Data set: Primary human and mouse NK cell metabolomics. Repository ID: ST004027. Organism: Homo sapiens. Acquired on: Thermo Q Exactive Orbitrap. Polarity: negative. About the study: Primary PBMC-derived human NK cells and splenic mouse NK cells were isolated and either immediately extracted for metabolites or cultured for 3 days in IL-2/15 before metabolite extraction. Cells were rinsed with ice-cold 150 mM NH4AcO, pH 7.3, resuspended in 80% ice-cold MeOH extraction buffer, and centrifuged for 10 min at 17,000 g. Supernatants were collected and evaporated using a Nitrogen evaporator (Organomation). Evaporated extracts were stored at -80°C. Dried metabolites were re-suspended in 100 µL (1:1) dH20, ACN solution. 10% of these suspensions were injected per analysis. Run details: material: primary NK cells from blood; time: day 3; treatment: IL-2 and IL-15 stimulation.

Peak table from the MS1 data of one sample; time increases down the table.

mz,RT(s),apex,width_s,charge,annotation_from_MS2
328.056,473,3.0e5,16,1,
405.063,473,3.0e5,13,-,
315.079,476,6.1e6,16,1,
337.061,476,1.8e6,19,1,
168.026,476,1.6e6,19,1,
146.050,476,9.4e5,16,-,
146.039,476,8.5e5,16,-,
359.043,476,6.2e5,19,1,
487.175,476,6.0e5,16,1,
488.159,476,4.8e5,19,1,
321.128,476,3.7e5,16,1,
337.049,476,3.4e5,19,1,
331.044,476,3.2e5,19,-,
152.000,476,3.1e5,16,-,
357.131,476,2.9e5,19,1,
146.044,479,1.4e8,16,1,
128.034,479,3.3e7,16,1,
102.054,479,2.1e7,12,1,
265.081,479,1.6e6,16,1,
304.113,479,4.7e5,16,1,
147.041,479,4.7e5,16,-,
247.092,482,4.2e5,16,-,
88.039,485,3.3e6,10,1,
301.064,485,1.6e6,13,-,
134.045,485,2.9e5,26,-,
96.968,488,3.4e6,13,-,
182.057,488,2.1e6,19,1,
78.957,488,6.7e5,19,-,
244.058,488,5.6e5,16,1,
122.984,488,2.8e5,16,-,
132.028,491,3.7e7,16,1,
88.039,491,3.9e6,13,1,
287.048,491,2.9e6,13,1,
115.002,491,2.0e6,16,1,
174.039,491,2.0e6,29,1,
154.010,491,9.4e5,16,1,
114.018,491,8.0e5,16,1,
337.076,491,2.8e5,13,-,
309.030,491,2.3e5,13,-,
147.028,495,8.6e5,19,1,
473.159,498,1.0e6,13,1,
308.097,501,1.2e6,16,1,
191.018,501,7.7e5,44,-,
352.995,501,3.1e5,13,-,
171.005,504,1.5e6,13,-,
515.170,504,7.7e5,13,1,
512.135,504,6.3e5,13,1,
532.149,504,4.2e5,19,1,
272.074,504,3.1e5,19,1,
486.191,504,2.3e5,16,-,
558.061,504,2.2e5,13,1,
340.123,507,3.1e7,16,1,
250.092,507,6.1e6,16,1,
376.099,507,5.0e6,16,1,
681.253,507,4.2e6,13,1,
142.049,507,3.2e6,16,1,
149.044,507,2.3e6,16,1,
112.039,507,2.1e6,19,1,
220.081,507,1.8e6,16,1,
403.118,507,1.5e6,19,1,
703.235,507,1.0e6,16,1,
232.081,507,9.0e5,16,1,
362.105,507,7.4e5,19,1,
274.103,507,7.1e5,16,1,
89.023,507,6.5e5,19,1,
322.113,507,6.4e5,16,1,
160.060,507,6.2e5,16,1,
202.070,507,5.6e5,16,1,
130.049,507,4.9e5,16,-,
124.039,507,4.7e5,16,1,
280.102,507,4.5e5,16,1,
131.033,507,3.5e5,19,-,
190.070,507,3.0e5,16,-,
113.023,507,2.5e5,22,-,
119.033,507,2.4e5,16,-,
242.063,507,2.2e5,19,1,
175.023,511,2.9e5,16,-,
531.147,511,2.3e5,16,-,
239.015,514,8.3e6,16,1,Cystine; C6H12N2O4S2 [M-H]-
120.011,514,2.4e6,16,1,
323.027,514,1.1e6,13,1,
580.145,514,8.4e5,13,-,
602.127,514,7.7e5,13,-,
151.983,514,7.2e5,16,-,
94.979,517,1.5e6,74,-,
260.997,517,9.1e5,16,1,
117.018,517,2.9e5,20,-,
177.039,517,2.2e5,20,-,
606.071,520,1.7e6,16,1,
168.989,520,2.3e5,13,-,
426.020,523,6.6e6,13,1,
448.002,523,6.5e5,13,1,
167.995,523,5.2e5,13,-,
346.054,523,2.6e5,20,1,
116.927,523,2.2e5,40,-,
179.054,527,1.0e7,13,1,
161.044,527,1.3e6,13,1,
359.118,527,6.6e5,13,-,
283.028,527,6.4e5,17,-,
367.103,527,5.7e5,13,-,
